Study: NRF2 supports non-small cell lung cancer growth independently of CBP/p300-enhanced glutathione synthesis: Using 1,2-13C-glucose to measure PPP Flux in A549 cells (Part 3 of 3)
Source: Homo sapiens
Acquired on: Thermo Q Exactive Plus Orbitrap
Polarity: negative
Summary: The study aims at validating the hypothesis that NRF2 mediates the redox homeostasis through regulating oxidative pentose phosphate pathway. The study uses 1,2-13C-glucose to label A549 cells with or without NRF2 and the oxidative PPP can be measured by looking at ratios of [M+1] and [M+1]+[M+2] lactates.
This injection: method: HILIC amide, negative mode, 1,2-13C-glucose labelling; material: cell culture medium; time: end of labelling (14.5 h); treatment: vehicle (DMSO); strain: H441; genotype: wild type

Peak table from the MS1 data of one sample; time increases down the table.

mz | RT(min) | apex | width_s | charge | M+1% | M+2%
151.050 | 2.77 | 1.5e5 | 3 | - | - | -
111.055 | 2.77 | 1.5e5 | 2 | - | - | -
217.073 | 2.77 | 1.5e5 | 4 | - | - | -
112.039 | 2.77 | 1.4e5 | 6 | - | - | -
86.023 | 2.77 | 1.4e5 | 4 | - | - | -
243.100 | 2.77 | 1.4e5 | 5 | - | - | -
191.093 | 2.77 | 1.4e5 | 5 | - | - | -
94.040 | 2.77 | 1.4e5 | 3 | - | - | -
172.051 | 2.77 | 1.3e5 | 5 | - | - | -
112.050 | 2.77 | 1.3e5 | 3 | - | - | -
176.082 | 2.77 | 1.3e5 | 2 | - | - | -
207.088 | 2.77 | 1.3e5 | 2 | - | - | -
219.088 | 2.77 | 1.3e5 | 5 | - | - | -
151.061 | 2.77 | 1.3e5 | 4 | - | - | -
177.041 | 2.77 | 1.3e5 | 1 | - | - | -
93.045 | 2.77 | 1.3e5 | 6 | - | - | -
149.035 | 2.77 | 1.2e5 | 2 | - | - | -
180.041 | 2.77 | 1.2e5 | 3 | - | - | -
159.030 | 2.77 | 1.2e5 | 3 | - | - | -
213.078 | 2.77 | 1.1e5 | 8 | - | - | -
244.084 | 2.77 | 1.1e5 | 2 | - | - | -
240.089 | 2.77 | 1.1e5 | 7 | - | - | -
141.066 | 2.77 | 1.1e5 | 3 | - | - | -
158.035 | 2.77 | 1.1e5 | 3 | - | - | -
176.057 | 2.77 | 1.0e5 | 3 | - | - | -
147.055 | 2.77 | 1.0e5 | 5 | - | - | -
246.099 | 2.77 | 9.9e4 | 3 | - | - | -
132.019 | 2.77 | 9.6e4 | 5 | - | - | -
168.077 | 2.77 | 9.5e4 | 3 | - | - | -
165.041 | 2.77 | 9.4e4 | 5 | - | - | -
222.078 | 2.77 | 9.1e4 | 5 | - | - | -
194.056 | 2.77 | 9.0e4 | 2 | - | - | -
185.046 | 2.77 | 8.9e4 | 6 | - | - | -
155.045 | 2.77 | 8.8e4 | 2 | - | - | -
96.044 | 2.77 | 8.6e4 | 3 | - | - | -
170.071 | 2.77 | 8.1e4 | 7 | - | - | -
149.082 | 2.77 | 8.1e4 | 3 | - | - | -
230.068 | 2.77 | 7.6e4 | 5 | - | - | -
218.104 | 2.77 | 7.6e4 | 6 | - | - | -
98.023 | 2.78 | 6.0e5 | 8 | - | - | -
96.008 | 2.78 | 2.0e5 | 3 | - | - | -
135.030 | 2.78 | 1.8e5 | 4 | - | - | -
123.019 | 2.78 | 1.8e5 | 2 | - | - | -
113.034 | 2.78 | 1.7e5 | 4 | - | - | -
154.061 | 2.78 | 1.4e5 | 4 | - | - | -
114.018 | 2.78 | 1.3e5 | 4 | - | - | -
138.030 | 2.78 | 1.3e5 | 1 | - | - | -
137.046 | 2.78 | 1.2e5 | 5 | - | - | -
126.030 | 2.78 | 1.2e5 | 4 | - | - | -
128.034 | 2.78 | 1.1e5 | 3 | - | - | -
115.050 | 2.78 | 1.1e5 | 5 | - | - | -
153.030 | 2.78 | 9.4e4 | 5 | - | - | -
176.046 | 2.78 | 9.2e4 | 3 | - | - | -
256.069 | 2.78 | 8.0e4 | 8 | - | - | -
101.034 | 2.78 | 7.7e4 | 13 | - | - | -
69.008 | 2.78 | 2.8e5 | 14 | - | - | -
85.003 | 2.78 | 1.2e5 | 4 | - | - | -
125.899 | 2.78 | 1.0e5 | 2 | - | - | -
202.987 | 2.78 | 1.1e6 | 4 | 1 | 6 | -
119.016 | 2.78 | 9.2e5 | 7 | - | - | -
135.970 | 2.78 | 7.1e5 | 2 | - | - | -
140.985 | 2.78 | 6.4e5 | 3 | - | - | -
210.931 | 2.78 | 5.6e5 | 1 | - | - | -
112.984 | 2.78 | 5.1e5 | 7 | - | - | -
248.984 | 2.78 | 4.3e5 | 10 | - | - | -
100.932 | 2.78 | 4.1e5 | 2 | - | - | -
337.906 | 2.78 | 3.7e5 | 1 | - | - | -
272.883 | 2.78 | 3.5e5 | 1 | - | - | -
248.846 | 2.78 | 3.1e5 | 2 | - | - | -
286.912 | 2.78 | 2.9e5 | 1 | - | - | -
339.904 | 2.78 | 2.0e5 | 1 | - | - | -
112.954 | 2.78 | 1.8e5 | 4 | - | - | -
381.882 | 2.78 | 1.8e5 | 1 | - | - | -
383.881 | 2.78 | 1.7e5 | 5 | - | - | -
103.039 | 2.78 | 1.6e5 | 3 | - | - | -
303.013 | 2.78 | 1.5e5 | 1 | - | - | -
288.909 | 2.78 | 1.3e5 | 2 | - | - | -
187.009 | 2.78 | 1.2e5 | 4 | - | - | -
160.934 | 2.78 | 1.1e5 | 7 | - | - | -
166.022 | 2.78 | 1.1e5 | 5 | - | - | -
175.000 | 2.78 | 1.0e5 | 4 | - | - | -
124.990 | 2.78 | 9.6e4 | 2 | - | - | -
354.086 | 2.78 | 9.4e4 | 3 | - | - | -
128.009 | 2.78 | 7.4e4 | 4 | - | - | -
225.113 | 2.79 | 4.0e5 | 3 | - | - | -
122.974 | 2.79 | 1.5e5 | 1 | - | - | -
116.971 | 2.79 | 1.1e5 | 2 | - | - | -
165.022 | 2.79 | 1.1e5 | 5 | - | - | -
95.980 | 2.79 | 7.4e4 | 5 | - | - | -
90.008 | 2.79 | 7.1e5 | 1 | - | - | -
158.046 | 2.79 | 2.6e5 | 5 | - | - | -
115.029 | 2.79 | 2.1e5 | 2 | - | - | -
119.060 | 2.79 | 1.6e5 | 6 | - | - | -
230.104 | 2.79 | 1.4e5 | 4 | - | - | -
157.051 | 2.80 | 1.2e6 | 1 | - | - | -
148.051 | 2.80 | 1.1e6 | 1 | - | - | -
171.067 | 2.80 | 1.1e6 | 1 | - | - | -
118.040 | 2.80 | 1.1e6 | 1 | - | - | -
116.024 | 2.80 | 9.3e5 | 1 | 1 | 7 | -
133.051 | 2.80 | 8.1e5 | 1 | - | - | -
159.067 | 2.80 | 7.1e5 | 1 | - | - | -
121.051 | 2.80 | 7.1e5 | 1 | - | - | -
186.078 | 2.80 | 6.1e5 | 1 | - | - | -
147.067 | 2.80 | 6.0e5 | 1 | - | - | -
144.056 | 2.80 | 5.9e5 | 1 | - | - | -
150.066 | 2.80 | 5.7e5 | 1 | - | - | -
175.062 | 2.80 | 5.5e5 | 1 | - | - | -
198.078 | 2.80 | 4.5e5 | 2 | - | - | -
162.066 | 2.80 | 3.9e5 | 1 | - | - | -
173.082 | 2.80 | 3.9e5 | 1 | - | - | -
146.071 | 2.80 | 3.8e5 | 1 | - | - | -
189.077 | 2.80 | 3.7e5 | 1 | - | - | -
210.078 | 2.80 | 3.6e5 | 4 | - | - | -
188.971 | 2.80 | 3.5e5 | 3 | - | - | -
184.062 | 2.80 | 3.5e5 | 1 | - | - | -
160.051 | 2.80 | 3.5e5 | 1 | - | - | -
202.073 | 2.80 | 3.5e5 | 1 | - | - | -
172.062 | 2.80 | 3.4e5 | 1 | - | - | -
155.035 | 2.80 | 3.3e5 | 1 | - | - | -
89.013 | 2.80 | 3.1e5 | 1 | - | - | -
225.089 | 2.80 | 3.0e5 | 1 | - | - | -
183.067 | 2.80 | 3.0e5 | 1 | - | - | -
117.020 | 2.80 | 2.9e5 | 1 | - | - | -
185.082 | 2.80 | 2.8e5 | 1 | - | - | -
190.073 | 2.80 | 2.6e5 | 2 | - | - | -
214.073 | 2.80 | 2.5e5 | 1 | - | - | -
201.078 | 2.80 | 2.1e5 | 5 | - | - | -
213.089 | 2.80 | 1.9e5 | 1 | - | - | -
228.089 | 2.80 | 1.7e5 | 3 | - | - | -
255.100 | 2.80 | 1.5e5 | 1 | - | - | -
211.073 | 2.80 | 1.5e5 | 1 | - | - | -
224.094 | 2.80 | 1.2e5 | 1 | - | - | -
199.062 | 2.80 | 1.2e5 | 5 | - | - | -
182.046 | 2.80 | 1.2e5 | 3 | - | - | -
226.073 | 2.80 | 1.2e5 | 4 | - | - | -
162.078 | 2.80 | 1.2e5 | 8 | - | - | -
229.084 | 2.80 | 1.1e5 | 1 | - | - | -
264.100 | 2.80 | 1.1e5 | 5 | - | - | -
84.027 | 2.80 | 1.0e5 | 1 | - | - | -
242.104 | 2.80 | 9.8e4 | 4 | - | - | -
159.030 | 2.80 | 9.5e4 | 1 | - | - | -
196.971 | 2.80 | 8.0e4 | 7 | - | - | -
199.047 | 2.80 | 7.8e4 | 4 | - | - | -
269.116 | 2.80 | 7.8e4 | 6 | - | - | -
238.949 | 2.80 | 7.4e4 | 3 | - | - | -
134.046 | 2.81 | 2.1e5 | 6 | - | - | -
142.974 | 2.81 | 1.4e5 | 4 | - | - | -
252.978 | 2.81 | 8.0e4 | 3 | - | - | -
213.982 | 2.81 | 9.9e4 | 8 | - | - | -
325.184 | 2.81 | 9.8e4 | 3 | - | - | -
95.975 | 2.81 | 7.6e4 | 3 | - | - | -
146.907 | 2.82 | 1.8e5 | 3 | - | - | -
125.899 | 2.82 | 7.7e4 | 2 | - | - | -
132.056 | 2.82 | 1.2e6 | 2 | - | - | -
107.035 | 2.82 | 8.9e5 | 2 | - | - | -
130.040 | 2.82 | 8.7e5 | 1 | - | - | -
145.051 | 2.82 | 8.3e5 | 2 | - | - | -
148.051 | 2.82 | 7.3e5 | 1 | - | - | -
163.062 | 2.82 | 7.0e5 | 1 | - | - | -
157.051 | 2.82 | 6.4e5 | 1 | - | - | -
171.067 | 2.82 | 6.2e5 | 1 | - | - | -
118.040 | 2.82 | 5.2e5 | 2 | - | - | -
159.067 | 2.82 | 5.1e5 | 2 | - | - | -
134.035 | 2.82 | 4.6e5 | 2 | - | - | -
186.078 | 2.82 | 4.1e5 | 1 | - | - | -
133.051 | 2.82 | 3.9e5 | 2 | - | - | -
175.062 | 2.82 | 3.7e5 | 1 | - | - | -
147.067 | 2.82 | 3.6e5 | 2 | - | - | -
107.024 | 2.82 | 3.4e5 | 1 | - | - | -
144.056 | 2.82 | 3.3e5 | 2 | - | - | -
173.082 | 2.82 | 2.7e5 | 1 | - | - | -
187.062 | 2.82 | 2.5e5 | 1 | - | - | -
121.040 | 2.82 | 2.4e5 | 1 | - | - | -
108.019 | 2.82 | 2.4e5 | 1 | - | - | -
162.066 | 2.82 | 2.2e5 | 2 | - | - | -
161.082 | 2.82 | 1.8e5 | 1 | - | - | -
185.082 | 2.82 | 1.7e5 | 1 | - | - | -
173.046 | 2.82 | 1.3e5 | 2 | - | - | -
117.020 | 2.82 | 1.2e5 | 2 | - | - | -
136.051 | 2.83 | 5.8e5 | 1 | - | - | -
105.045 | 2.83 | 4.7e5 | 2 | - | - | -
150.066 | 2.83 | 3.6e5 | 1 | - | - | -
138.066 | 2.83 | 2.7e5 | 1 | - | - | -
177.077 | 2.83 | 2.6e5 | 1 | - | - | -
104.024 | 2.83 | 2.2e5 | 1 | - | - | -
160.051 | 2.83 | 1.8e5 | 2 | - | - | -
214.073 | 2.83 | 1.4e5 | 2 | - | - | -
134.046 | 2.83 | 1.4e5 | 2 | - | - | -
116.034 | 2.83 | 8.3e4 | 4 | - | - | -
66.017 | 2.84 | 1.6e5 | 29 | - | - | -
90.009 | 2.84 | 4.1e5 | 2 | - | - | -
133.060 | 2.85 | 3.0e5 | 2 | - | - | -
134.063 | 2.85 | 2.7e5 | 2 | - | - | -
115.002 | 2.86 | 2.0e5 | 7 | - | - | -
85.998 | 2.86 | 1.2e5 | 7 | - | - | -
188.981 | 2.86 | 9.3e4 | 2 | - | - | -
165.018 | 2.86 | 1.1e6 | 3 | - | - | -
135.970 | 2.86 | 7.0e5 | 6 | - | - | -
114.935 | 2.86 | 5.0e5 | 4 | - | - | -
272.883 | 2.86 | 3.7e5 | 4 | - | - | -
